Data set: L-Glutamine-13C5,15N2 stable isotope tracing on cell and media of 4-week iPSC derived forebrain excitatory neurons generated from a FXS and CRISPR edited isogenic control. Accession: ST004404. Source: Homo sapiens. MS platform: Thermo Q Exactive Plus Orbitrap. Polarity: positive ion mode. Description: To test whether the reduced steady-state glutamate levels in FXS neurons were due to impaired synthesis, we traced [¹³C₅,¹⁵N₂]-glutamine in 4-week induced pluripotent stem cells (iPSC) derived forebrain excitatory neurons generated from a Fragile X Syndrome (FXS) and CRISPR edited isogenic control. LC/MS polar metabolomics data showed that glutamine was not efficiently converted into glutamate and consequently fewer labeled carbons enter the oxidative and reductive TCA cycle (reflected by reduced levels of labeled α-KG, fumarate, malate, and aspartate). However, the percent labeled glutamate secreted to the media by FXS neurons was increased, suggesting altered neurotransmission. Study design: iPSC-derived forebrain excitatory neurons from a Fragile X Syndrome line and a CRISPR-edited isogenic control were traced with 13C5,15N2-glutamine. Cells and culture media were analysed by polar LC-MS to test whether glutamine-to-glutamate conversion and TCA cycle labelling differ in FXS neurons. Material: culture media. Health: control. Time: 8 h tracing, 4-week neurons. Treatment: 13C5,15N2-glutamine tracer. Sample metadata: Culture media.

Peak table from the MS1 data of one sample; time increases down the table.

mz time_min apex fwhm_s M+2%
366.096 9.96 4.4e4 6 -
135.117 9.96 3.8e4 25 -
266.115 9.99 4.7e5 29 -
137.059 9.99 1.4e5 44 -
280.162 9.99 5.0e4 52 -
538.083 9.99 4.1e4 9 -
284.961 9.99 4.1e4 35 -
103.062 9.99 3.8e4 13 -
261.037 10.01 1.3e5 16 -
215.158 10.01 5.8e4 26 -
165.102 10.01 4.2e4 10 -
222.105 10.01 3.5e4 19 -
398.265 10.01 3.2e4 6 -
309.165 10.03 4.8e4 9 -
326.280 10.03 4.2e4 15 -
186.197 10.03 3.8e4 7 -
283.019 10.06 1.9e5 16 -
225.016 10.06 7.8e4 16 -
305.001 10.06 5.4e4 10 -
127.050 10.06 5.3e4 55 -
278.064 10.06 5.2e4 12 -
275.934 10.06 4.6e4 30 -
180.138 10.06 4.2e4 17 -
117.091 10.06 3.9e4 9 -
212.165 10.06 3.6e4 13 -
127.039 10.08 1.1e5 16 -
414.162 10.08 8.8e4 16 -
455.091 10.08 4.2e4 6 -
207.005 10.08 4.1e4 7 -
600.283 10.08 3.5e4 23 -
209.190 10.08 3.1e4 12 -
200.128 10.08 3.0e4 9 -
200.237 10.11 4.2e4 23 -
311.269 10.11 4.1e4 12 -
166.123 10.11 4.1e4 35 -
432.113 10.13 2.8e5 15 -
433.109 10.13 1.8e5 13 -
430.106 10.13 1.5e5 19 -
88.040 10.13 6.3e4 36 -
454.094 10.13 6.2e4 12 -
453.084 10.13 6.1e4 13 -
452.087 10.13 6.0e4 7 -
404.203 10.13 5.5e4 13 -
744.081 10.13 4.6e4 10 -
483.015 10.13 4.3e4 13 -
133.101 10.13 3.4e4 10 -
130.050 10.16 7.2e5 19 -
343.054 10.16 4.8e5 13 -
287.087 10.16 3.2e5 16 -
431.102 10.16 2.6e5 17 -
449.077 10.16 2.4e5 15 -
158.045 10.16 1.5e5 15 -
310.115 10.16 1.4e5 17 -
355.173 10.16 1.2e5 16 -
269.077 10.16 1.0e5 17 -
353.166 10.16 9.4e4 20 -
311.112 10.16 7.8e4 10 -
298.053 10.16 7.5e4 10 -
436.119 10.16 6.2e4 9 -
277.103 10.16 5.8e4 15 -
408.161 10.16 5.6e4 16 -
103.076 10.16 4.3e4 38 -
115.051 10.16 4.3e4 29 -
136.039 10.16 4.2e4 7 -
209.165 10.16 4.2e4 32 -
167.107 10.16 3.1e4 6 -
84.045 10.18 5.6e5 30 -
631.171 10.18 2.6e5 10 -
263.087 10.18 1.6e5 16 -
349.062 10.18 1.2e5 16 -
308.108 10.18 1.0e5 19 -
241.082 10.18 8.7e4 20 -
171.077 10.18 8.6e4 35 -
152.107 10.18 5.8e4 140 -
122.060 10.18 3.9e4 25 -
254.175 10.18 3.7e4 16 -
185.184 10.18 3.2e4 16 -
447.039 10.20 1.5e5 17 -
103.087 10.20 7.9e4 51 -
356.169 10.20 6.8e4 15 -
181.097 10.20 6.7e4 90 -
245.077 10.20 4.5e4 9 -
469.020 10.20 4.4e4 7 -
168.113 10.20 3.6e4 23 -
174.149 10.20 3.3e4 19 -
138.066 10.23 1.1e5 154 -
148.087 10.23 6.4e4 164 -
87.056 10.23 6.1e4 99 -
135.067 10.23 5.8e4 45 -
138.103 10.23 5.7e4 105 -
179.093 10.23 5.4e4 49 -
175.098 10.23 5.0e4 58 -
108.056 10.23 4.8e4 16 -
150.103 10.23 4.5e4 22 -
314.269 10.23 4.2e4 30 -
178.098 10.23 3.7e4 19 -
204.008 10.23 3.6e4 23 -
111.075 10.25 3.9e4 9 -
243.074 10.28 5.7e4 28 -
174.113 10.28 4.2e4 105 -
